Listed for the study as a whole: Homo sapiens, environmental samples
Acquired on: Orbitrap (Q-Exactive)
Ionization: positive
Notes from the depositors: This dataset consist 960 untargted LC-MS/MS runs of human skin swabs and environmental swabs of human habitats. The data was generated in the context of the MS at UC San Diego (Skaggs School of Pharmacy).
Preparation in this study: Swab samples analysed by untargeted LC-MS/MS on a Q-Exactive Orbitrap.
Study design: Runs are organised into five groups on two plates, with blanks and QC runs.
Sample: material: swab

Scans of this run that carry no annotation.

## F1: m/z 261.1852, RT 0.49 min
116.0541	7
149.0235	57
184.8205	4
205.1244	10
261.1843	100

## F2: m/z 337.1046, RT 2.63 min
149.0710	18
337.1042	100

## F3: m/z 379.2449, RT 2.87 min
98.3307	2
109.7141	1
126.8057	2
161.1586	1
171.0686	2
199.3553	2
379.2440	100

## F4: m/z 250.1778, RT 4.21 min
81.0708	3
95.0495	3
111.0822	2
133.9703	3
226.9565	3
250.1775	100

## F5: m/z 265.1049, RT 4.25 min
95.0865	6
99.0448	5
145.1029	6
220.9091	22
265.1087	100

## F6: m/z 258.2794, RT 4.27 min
91.9239	3
93.0709	4
97.0654	3
113.0610	10
258.2788	100

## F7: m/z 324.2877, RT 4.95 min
86.5040	1
91.9261	2
103.1067	1
105.6792	1
121.2141	1
310.6548	2
324.2874	100

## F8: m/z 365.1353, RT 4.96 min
148.1831	69
188.1730	100
215.9440	84
261.7683	73
